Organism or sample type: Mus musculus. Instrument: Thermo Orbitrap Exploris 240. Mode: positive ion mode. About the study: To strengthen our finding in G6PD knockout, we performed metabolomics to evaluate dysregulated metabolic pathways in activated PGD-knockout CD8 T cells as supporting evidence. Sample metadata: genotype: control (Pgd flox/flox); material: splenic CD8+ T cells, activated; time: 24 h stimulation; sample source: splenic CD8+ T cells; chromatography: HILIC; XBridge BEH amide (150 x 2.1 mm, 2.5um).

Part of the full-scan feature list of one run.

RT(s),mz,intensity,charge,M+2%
629,384.957,4.5e4,-,-
629,449.337,4.3e4,-,-
629,171.076,3.8e4,-,-
630,158.045,2.8e5,-,-
630,648.062,1.8e5,-,-
630,130.050,1.4e5,-,-
630,156.077,1.0e5,-,-
630,220.129,8.4e4,-,-
630,368.962,8.4e4,-,-
630,411.136,8.2e4,-,-
630,292.150,6.5e4,-,-
630,157.061,6.0e4,-,-
630,233.124,5.2e4,-,-
630,368.139,5.2e4,-,-
630,206.150,4.9e4,-,-
630,381.223,4.4e4,-,-
630,147.076,4.3e4,-,-
630,539.022,3.6e4,-,-
631,234.170,6.4e5,1,-
631,180.999,5.0e5,1,9
631,398.033,4.7e5,-,-
631,143.048,3.5e5,-,-
631,127.021,2.7e5,-,-
631,323.040,2.1e5,-,-
631,269.124,1.7e5,-,-
631,370.110,1.7e5,-,-
631,307.096,1.7e5,1,-
631,573.069,1.6e5,1,22
631,478.098,1.5e5,1,-
631,301.205,1.4e5,-,-
631,202.082,1.1e5,-,-
631,242.113,8.7e4,-,-
631,267.109,8.2e4,-,-
631,133.061,7.8e4,-,-
631,698.084,7.3e4,-,-
631,393.078,7.2e4,-,-
631,209.103,6.9e4,-,-
631,470.162,6.4e4,-,-
631,194.048,6.1e4,-,-
631,260.139,5.8e4,-,-
631,212.128,5.2e4,-,-
631,823.098,4.9e4,-,-
631,120.011,4.8e4,-,-
631,637.071,4.5e4,1,-
631,166.058,4.5e4,-,-
631,643.107,4.1e4,-,-
631,520.088,4.0e4,-,-
631,603.112,4.0e4,-,-
631,160.060,3.7e4,-,-
632,626.080,6.3e5,1,20
632,751.095,2.0e5,1,23
632,518.092,2.0e5,-,-
632,255.109,1.5e5,-,-
632,227.660,1.1e5,-,-
632,252.036,8.5e4,-,-
632,876.110,8.3e4,-,-
632,557.125,8.2e4,-,-
632,768.122,7.2e4,1,-
632,258.108,5.9e4,-,-
632,693.133,5.2e4,-,-
632,682.139,4.8e4,-,-
632,227.103,3.6e4,-,-
633,493.130,4.2e5,1,12
633,743.160,1.9e5,1,25
633,273.018,1.4e5,-,-
633,868.174,9.6e4,1,32
633,159.149,9.5e4,-,-
633,210.196,7.9e4,-,-
633,400.029,6.0e4,-,-
633,835.584,5.8e4,1,-
633,123.044,5.2e4,-,-
633,820.626,4.6e4,2,-
633,158.137,4.1e4,-,-
633,884.131,4.1e4,-,-
633,476.306,3.8e4,-,-
634,256.175,6.4e5,1,-
634,773.077,5.8e5,1,25
634,618.145,2.3e5,1,15
634,898.092,1.1e5,1,36
634,185.165,1.0e5,-,-
634,282.119,1.0e5,-,-
634,182.165,8.8e4,-,-
634,695.611,8.7e4,2,-
634,758.118,7.9e4,1,-
634,993.189,7.4e4,1,25
634,710.570,7.2e4,2,-
634,525.043,7.0e4,-,-
634,586.553,6.6e4,-,-
634,649.061,6.4e4,-,-
634,696.610,6.2e4,-,-
634,135.101,6.1e4,-,-
634,392.287,5.2e4,-,-
634,413.141,5.0e4,-,-
634,484.138,4.9e4,-,-
634,633.104,4.7e4,-,-
634,368.115,4.6e4,-,-
634,207.159,4.3e4,-,-
634,648.564,4.1e4,-,-
635,132.102,6.0e5,-,-
635,795.059,1.2e5,-,-
635,765.142,9.4e4,-,-
635,234.027,7.1e4,-,-
635,524.048,5.3e4,-,-
635,380.979,4.9e4,-,-
635,241.019,4.2e4,-,-
636,148.097,2.5e5,-,-
636,420.015,1.6e5,-,-
636,239.021,1.1e5,-,-
636,295.000,7.7e4,-,-
638,169.986,4.1e5,-,-
638,220.007,2.9e5,-,-
638,286.107,1.1e5,1,-
638,316.982,8.6e4,-,-
638,195.126,5.0e4,-,-
638,185.959,3.9e4,-,-
638,397.079,3.9e4,-,-
640,140.068,1.2e5,-,-
640,381.105,1.2e5,1,-
640,149.023,5.8e4,-,-
640,204.063,5.5e4,-,-
641,132.102,5.9e5,-,-
641,122.081,3.3e5,1,-
643,241.989,1.2e5,-,-
643,395.195,7.1e4,-,-
643,239.001,5.4e4,-,-
643,186.087,4.8e4,-,-
643,263.037,3.8e4,-,-
644,194.102,6.8e4,-,-
644,226.045,5.8e4,-,-
644,301.111,5.2e4,-,-
644,295.128,3.8e4,-,-
646,233.063,3.2e5,1,-
646,184.181,2.0e5,-,-
646,262.165,9.9e4,1,-
646,422.195,6.9e4,1,-
647,162.050,1.5e5,1,-
649,204.116,1.1e5,-,-
649,178.159,8.8e4,-,-
649,204.114,4.7e4,-,-
650,245.149,1.4e5,1,-
650,141.066,9.8e4,-,-
650,202.043,8.3e4,-,-
650,217.118,4.5e4,-,-
652,273.108,2.5e5,1,-
652,157.083,1.8e5,1,-
652,173.078,1.2e5,-,-
652,144.927,5.1e4,-,-
652,324.158,4.4e4,-,-
652,242.972,3.6e4,-,-
653,204.127,3.1e5,-,-
653,128.953,1.5e5,-,-
653,233.914,1.1e5,1,89
655,217.104,3.3e5,-,-
655,267.097,1.1e5,1,-
655,136.112,6.4e4,-,-
655,250.941,6.0e4,-,-
655,164.006,4.6e4,-,-
655,289.079,3.9e4,-,-
655,325.150,3.8e4,-,-
656,300.169,1.1e5,1,34
656,162.008,9.8e4,-,-
656,186.008,7.5e4,-,-
656,207.133,4.8e4,-,-
656,252.939,4.7e4,-,-
656,342.113,4.3e4,-,-
657,240.180,6.3e5,1,-
657,284.206,3.1e5,1,-
657,281.048,1.3e5,-,-
657,196.154,1.2e5,-,-
657,135.101,8.5e4,-,-
657,328.232,8.4e4,1,-
657,225.034,8.4e4,-,-
657,370.154,7.6e4,1,16
657,123.964,5.6e4,-,-
657,130.159,4.9e4,-,-
657,167.154,3.8e4,-,-
657,385.003,3.8e4,-,-
658,122.096,3.8e5,1,-
658,164.143,1.0e5,-,-
658,420.331,5.1e4,-,-
658,337.142,3.8e4,-,-
658,191.164,3.6e4,-,-
660,241.154,6.6e5,1,-
660,383.115,4.0e5,1,-
660,179.035,1.6e5,-,-
660,385.131,5.4e4,-,-
660,392.287,5.4e4,-,-
660,304.175,3.8e4,-,-
661,202.078,5.9e5,-,-
661,323.076,5.6e5,1,25
661,385.122,2.1e5,1,-
661,121.966,1.2e5,-,-
661,345.231,9.4e4,1,-
661,339.050,8.8e4,-,-
661,277.089,7.0e4,-,-
661,325.092,5.4e4,-,-
661,163.968,5.2e4,-,-
661,227.050,4.8e4,-,-
661,170.081,3.7e4,-,-
662,219.026,1.4e5,-,-
662,145.049,1.4e5,-,-
662,169.097,1.2e5,-,-
662,309.041,1.1e5,-,-
662,227.660,6.8e4,-,-
662,205.120,6.5e4,-,-
662,152.128,4.8e4,-,-
662,298.149,4.3e4,-,-
662,415.099,4.3e4,1,-
663,359.124,1.3e5,-,-
663,221.042,1.2e5,-,-
663,215.139,9.4e4,-,-
663,181.033,7.7e4,-,-
663,288.087,5.1e4,-,-
663,351.088,4.7e4,-,-
664,256.175,7.5e5,1,-
664,349.073,1.2e5,-,-
664,212.149,9.6e4,-,-
664,212.064,4.6e4,-,-
664,227.139,3.8e4,-,-
665,344.227,6.6e5,-,-
665,133.086,2.3e5,-,-
665,307.026,2.2e5,-,-
665,393.117,1.3e5,1,27
665,302.070,6.4e4,-,-
665,188.066,5.9e4,1,-
665,306.029,5.3e4,-,-
665,309.032,5.1e4,-,-
670,130.086,1.7e5,-,-
670,205.076,6.2e4,-,-
672,247.057,3.4e5,1,3
672,325.088,3.4e5,1,7
672,261.144,2.0e5,1,-
672,269.039,1.4e5,-,-
672,305.043,8.6e4,1,-
672,386.146,6.4e4,-,-
672,160.108,6.2e4,-,-
673,205.071,2.9e5,-,-
673,183.112,2.7e5,-,-
673,162.076,6.0e4,-,-
675,202.078,5.5e5,-,-
675,183.086,8.8e4,-,-
677,187.107,2.0e5,1,-
677,279.038,3.7e4,-,-
678,314.084,4.7e4,-,-
678,438.976,4.3e4,-,-
679,290.075,9.5e4,-,-
679,274.092,6.2e4,-,-
679,291.079,5.9e4,2,-
681,180.086,3.4e5,-,-
681,158.092,2.7e5,-,-
681,182.093,6.1e4,-,-
681,259.092,4.9e4,-,-
685,202.078,5.3e5,-,-
692,393.108,2.0e5,1,13
692,390.105,9.1e4,-,-
693,391.101,3.9e5,1,-
693,248.149,1.9e5,1,-
693,237.005,7.0e4,-,-
693,231.133,5.6e4,-,-
693,392.111,3.6e4,-,-
695,138.052,5.3e5,-,-
695,263.073,9.5e4,1,-
695,192.575,4.2e4,-,-
696,407.075,4.8e4,1,-
698,361.139,4.4e4,1,-
699,323.077,4.2e5,1,23
699,219.019,3.0e5,1,35
699,339.051,6.1e4,-,-
699,277.089,5.4e4,-,-
700,385.003,3.9e4,-,-
702,177.062,5.8e5,1,-
702,144.982,5.2e5,-,-
702,221.026,3.9e5,-,-
702,160.034,2.9e5,-,-
702,134.056,1.1e5,-,-
702,419.062,7.6e4,-,-
702,358.071,7.1e4,-,-
702,215.017,5.2e4,-,-
702,139.011,5.1e4,-,-
702,237.000,4.2e4,-,-
704,151.096,5.9e5,-,-
704,128.071,1.5e5,-,-
704,154.026,9.9e4,-,-
705,202.069,2.9e5,1,15
705,297.080,9.2e4,1,-
707,132.102,4.3e5,-,-
707,128.953,1.5e5,-,-
707,162.008,6.6e4,-,-
707,190.064,6.0e4,-,-
707,314.084,3.6e4,-,-
709,217.105,4.0e5,-,-
709,122.081,1.4e5,-,-
709,200.027,6.9e4,-,-
709,274.092,5.0e4,-,-
709,173.091,4.1e4,-,-
711,157.097,4.0e4,-,-
711,195.118,4.0e4,-,-
715,128.071,3.1e5,1,-
717,304.060,1.1e5,-,-
717,326.041,4.5e4,-,-
718,128.953,3.8e5,-,-
718,157.084,3.5e5,1,-
720,122.081,1.8e5,-,-
723,217.105,4.2e5,-,-
723,133.086,2.2e5,-,-
727,132.102,5.2e5,-,-
727,128.953,4.0e5,-,-
727,173.078,2.2e5,1,-
727,245.106,1.1e5,1,-
727,144.927,1.1e5,-,-
727,194.117,4.8e4,-,-
727,242.972,4.5e4,-,-
727,195.128,3.8e4,1,-
729,233.915,1.8e5,-,-
729,130.086,1.2e5,-,-
729,168.946,8.2e4,-,-
731,146.980,3.9e5,-,-
731,235.913,1.6e5,-,-
731,148.042,5.1e4,-,-
733,234.918,6.1e4,-,-
735,186.008,7.9e4,-,-
740,332.095,6.6e4,1,-
740,190.071,5.5e4,-,-
742,157.133,4.5e5,1,-
742,139.123,4.0e5,1,-
742,132.065,3.3e5,-,-
742,133.086,2.2e5,-,-
742,143.081,1.1e5,-,-
742,193.983,4.7e4,-,-
742,274.092,4.2e4,-,-
744,361.139,6.0e4,1,-
744,184.979,5.5e4,-,-
744,195.127,4.7e4,-,-
746,153.991,2.3e5,-,-
746,284.992,9.0e4,-,-
746,315.981,4.3e4,-,-
747,122.081,2.5e5,-,-
747,162.998,1.7e5,-,-
747,319.039,1.6e5,1,-
747,293.999,9.2e4,-,-
747,263.010,8.1e4,-,-
747,341.021,4.3e4,-,-
748,297.057,4.8e5,1,7
748,146.081,1.7e5,-,-
748,281.048,1.6e5,-,-
748,235.079,8.9e4,-,-
748,310.113,7.2e4,-,-
748,244.129,6.6e4,-,-
748,303.006,4.7e4,-,-
748,229.050,4.1e4,-,-
748,233.106,4.1e4,-,-
750,122.096,3.0e5,-,-
750,189.123,2.0e5,1,-
750,359.124,1.3e5,1,-
750,287.081,8.2e4,1,-
750,203.139,6.7e4,-,-
750,316.038,5.5e4,-,-
750,211.105,5.4e4,-,-
750,223.045,4.9e4,-,-
750,247.129,4.5e4,-,-
751,202.078,5.0e5,-,-
751,182.092,1.7e5,-,-
751,239.001,7.4e4,-,-
751,288.253,6.6e4,1,-
751,263.038,5.7e4,-,-
751,436.342,3.9e4,1,-
753,242.077,7.5e5,1,-
753,154.047,5.6e5,-,-
753,287.110,8.5e4,-,-
753,285.049,8.1e4,-,-
753,295.031,4.7e4,-,-
753,263.067,3.8e4,-,-
754,206.139,1.1e5,-,-
754,264.059,5.0e4,-,-
755,170.021,1.7e5,-,-
755,142.047,1.0e5,-,-
755,235.014,5.0e4,-,-
755,198.037,3.8e4,-,-
757,272.113,4.1e4,-,-
757,312.037,3.6e4,-,-
758,196.097,2.4e5,1,-
758,263.124,1.7e5,1,-
758,241.001,6.7e4,-,-
758,120.065,5.5e4,-,-
758,273.106,5.4e4,-,-
760,170.118,4.6e5,1,-
760,285.106,2.5e5,1,-
760,196.154,1.0e5,-,-
760,121.069,5.3e4,-,-
760,426.146,4.2e4,-,-
760,192.102,4.0e4,-,-
760,254.999,4.0e4,-,-
760,188.007,3.9e4,-,-
761,247.140,3.2e5,1,-
761,244.094,1.6e5,-,-
761,227.660,1.2e5,-,-
761,236.006,8.7e4,-,-
761,253.000,7.8e4,-,-
761,307.087,3.9e4,-,-
761,295.088,3.7e4,-,-
